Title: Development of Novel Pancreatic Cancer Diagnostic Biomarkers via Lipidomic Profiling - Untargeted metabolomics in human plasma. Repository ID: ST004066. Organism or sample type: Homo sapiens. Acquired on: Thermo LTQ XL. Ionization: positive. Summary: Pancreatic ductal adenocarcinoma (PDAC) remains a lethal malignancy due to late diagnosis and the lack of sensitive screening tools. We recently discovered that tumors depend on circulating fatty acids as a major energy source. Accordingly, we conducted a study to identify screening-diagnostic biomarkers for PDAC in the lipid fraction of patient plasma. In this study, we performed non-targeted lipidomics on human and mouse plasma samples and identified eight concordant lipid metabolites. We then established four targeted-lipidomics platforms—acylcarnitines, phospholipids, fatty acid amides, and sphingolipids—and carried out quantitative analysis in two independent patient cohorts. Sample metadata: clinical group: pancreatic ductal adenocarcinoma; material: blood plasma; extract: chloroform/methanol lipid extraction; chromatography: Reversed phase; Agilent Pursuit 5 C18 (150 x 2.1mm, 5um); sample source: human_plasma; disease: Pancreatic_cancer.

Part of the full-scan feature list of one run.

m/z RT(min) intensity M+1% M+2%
359.203 1.50 2.3e6 - -
391.229 1.50 1.9e6 - -
205.084 1.53 1.5e6 - -
263.136 1.59 1.7e6 - -
241.154 1.60 7.0e6 - -
376.258 1.70 4.2e7 22 -
393.285 1.70 2.7e7 23 -
398.240 1.70 9.3e6 22 -
79.075 1.70 5.1e6 - -
61.064 1.74 1.5e7 - -
135.101 1.80 1.5e6 - -
121.122 1.94 5.2e7 7 -
103.111 1.94 2.3e7 7 -
205.074 1.94 2.1e6 - -
157.083 1.94 7.7e5 - -
616.175 1.98 1.1e6 - -
189.097 2.12 6.6e5 - -
145.017 2.16 1.6e6 - -
302.143 2.20 8.3e5 - -
260.237 2.21 5.1e6 18 -
302.143 2.68 1.0e6 - -
288.289 2.77 5.4e6 17 -
313.143 2.83 1.4e6 - -
259.190 2.86 2.5e7 15 -
281.171 2.86 7.0e6 - -
276.216 2.86 2.3e6 - -
185.117 2.87 1.8e6 - -
205.085 2.91 5.4e6 - -
260.236 2.91 5.2e6 - -
149.023 2.95 4.4e6 - -
393.310 3.04 2.9e7 26 -
415.292 3.04 1.3e6 - -
288.289 3.05 4.8e6 - -
290.283 3.09 6.0e6 - -
301.140 3.13 8.3e6 17 -
279.158 3.14 2.5e7 17 -
104.115 3.14 1.1e6 - -
352.306 3.17 1.3e6 - -
199.169 3.25 4.4e7 13 -
287.221 3.25 3.4e7 18 -
304.247 3.25 2.1e7 16 -
309.202 3.25 1.6e7 17 -
111.116 3.25 9.7e6 - -
247.226 3.32 1.9e6 - -
302.143 3.33 1.2e6 - -
281.171 3.34 1.2e6 - -
104.115 3.36 1.1e6 - -
135.101 3.48 8.7e5 - -
494.323 3.60 1.2e6 - -
228.231 3.67 1.1e6 - -
316.320 3.72 4.0e6 - -
275.257 3.72 9.2e5 - -
544.338 3.73 2.2e6 - -
520.338 3.78 7.3e6 25 -
325.213 3.79 1.1e6 - -
303.231 3.80 4.2e6 - -
214.252 3.82 1.6e6 - -
288.268 3.86 2.2e6 - -
344.257 3.88 2.3e6 - -
327.231 3.88 1.6e6 - -
275.257 3.90 1.0e6 - -
518.319 3.92 1.3e6 - -
496.337 3.97 2.3e7 26 4
270.278 4.00 8.1e5 - -
280.262 4.05 1.9e6 - -
522.353 4.06 8.8e6 26 -
318.314 4.10 2.3e6 - -
372.310 4.10 1.4e6 - -
230.247 4.12 4.8e6 - -
316.320 4.12 3.8e6 - -
301.140 4.13 3.8e6 - -
480.343 4.15 1.8e6 - -
256.262 4.16 1.5e7 18 -
279.158 4.20 1.6e7 - -
325.309 4.20 6.7e6 22 -
343.319 4.20 4.1e6 - -
365.301 4.20 1.3e6 - -
205.085 4.22 3.3e6 - -
280.161 4.23 2.7e6 - -
482.359 4.23 2.0e6 - -
282.278 4.26 3.1e7 19 -
229.235 4.26 2.5e6 - -
304.260 4.26 2.0e6 - -
270.278 4.28 3.0e6 - -
228.231 4.28 1.6e7 - -
303.288 4.30 2.9e6 - -
122.125 4.33 1.4e6 - -
199.168 4.34 1.1e6 - -
283.274 4.36 1.2e7 19 -
546.351 4.40 3.6e6 - -
524.369 4.40 1.1e7 26 -
298.309 4.47 1.4e7 19 -
242.247 4.51 5.2e6 - -
270.278 4.54 1.7e7 18 -
324.325 4.55 1.4e6 - -
413.265 4.63 6.9e6 26 -
284.294 4.63 5.6e6 - -
424.341 4.63 1.8e6 - -
391.283 4.64 2.8e7 27 -
149.023 4.68 3.6e6 - -
473.316 4.68 3.7e6 - -
310.309 4.69 5.8e6 - -
371.315 4.69 4.7e6 - -
312.325 4.72 4.3e6 - -
298.309 4.75 2.5e6 - -
256.262 4.76 5.5e7 18 -
244.262 4.81 7.4e5 - -
311.304 4.83 1.5e7 20 -
199.168 4.84 7.9e5 - -
282.278 4.87 9.9e5 - -
135.101 4.90 4.5e5 - -
326.340 4.93 1.2e7 24 -
298.309 5.02 1.6e7 19 -
270.278 5.02 4.4e6 - -
352.356 5.04 1.0e6 - -
312.325 5.05 1.0e6 - -
340.356 5.05 7.0e5 - -
407.384 5.09 1.8e6 - -
401.340 5.09 8.0e5 - -
338.341 5.14 1.3e7 24 -
360.322 5.14 1.4e6 - -
435.358 5.15 2.2e7 26 -
323.233 5.15 1.9e6 - -
98.984 5.15 1.3e6 - -
457.340 5.15 1.3e6 - -
340.356 5.23 6.0e6 23 -
366.321 5.24 1.5e6 - -
445.366 5.27 8.4e5 - -
284.293 5.27 5.1e7 20 2
391.283 5.27 1.3e6 - -
135.101 5.31 4.7e5 - -
298.309 5.32 1.5e6 - -
340.320 5.34 7.2e5 - -
354.372 5.35 4.9e5 - -
301.140 5.37 3.1e6 17 -
281.171 5.37 6.4e5 - -
199.168 5.37 6.0e5 - -
400.341 5.42 9.2e5 - -
427.376 5.43 3.0e6 24 -
444.403 5.43 1.2e6 - -
449.359 5.43 6.5e5 - -
135.101 5.49 5.3e5 - -
287.221 5.49 4.8e5 - -
302.143 5.51 4.7e5 - -
242.283 5.52 6.4e6 16 -
308.293 5.52 2.3e6 - -
431.350 5.58 1.7e6 - -
429.371 5.58 1.6e6 - -
258.278 5.67 2.6e7 18 -
536.429 5.67 8.5e5 - -
675.542 5.72 9.7e5 - -
426.356 5.79 8.0e5 - -
442.352 5.81 2.1e6 28 -
701.557 5.82 9.4e5 - -
689.558 6.00 3.8e5 - -
302.143 6.03 4.3e5 - -
209.051 6.03 4.1e5 - -
287.221 6.03 3.9e5 - -
260.192 6.06 3.5e5 - -
368.351 6.07 5.5e5 - -
780.552 6.13 4.6e5 - -
536.428 6.18 3.1e5 - -
195.035 6.18 2.8e5 - -
680.478 6.23 2.9e5 - -
663.451 6.26 1.1e6 46 -
703.572 6.29 2.9e6 39 9
806.566 6.37 5.2e5 48 -
494.563 6.42 2.1e5 - -
379.353 6.43 3.5e6 22 -
782.567 6.48 7.0e5 47 -
760.573 6.59 1.3e5 - -
758.566 6.62 1.0e6 45 -
287.221 6.73 2.1e5 - -
258.278 6.74 3.3e6 18 -
209.051 6.74 3.2e5 - -
199.168 6.74 3.0e5 - -
494.564 6.74 2.8e5 - -
429.371 6.74 6.3e5 - -
195.035 6.74 2.7e5 - -
272.294 6.74 2.4e5 - -
452.481 6.84 7.3e5 - -
281.171 6.84 3.5e5 - -
784.582 6.87 1.4e6 45 -
792.587 6.88 3.1e5 - -
810.597 6.88 3.5e5 - -
369.350 6.90 2.0e6 33 -
742.572 6.93 7.1e5 45 -
768.587 6.94 1.6e6 47 -
772.583 6.94 3.8e5 - -
391.283 6.97 5.6e5 - -
279.158 6.97 6.3e6 17 -
301.140 6.97 2.6e6 15 -
259.189 6.97 1.9e6 - -
205.085 6.97 1.2e6 - -
149.023 6.97 1.1e6 - -
281.171 6.98 4.6e5 - -
731.604 7.01 4.7e5 - -
760.583 7.12 7.8e5 51 -
810.598 7.22 5.0e5 48 -
287.220 7.29 1.6e5 - -
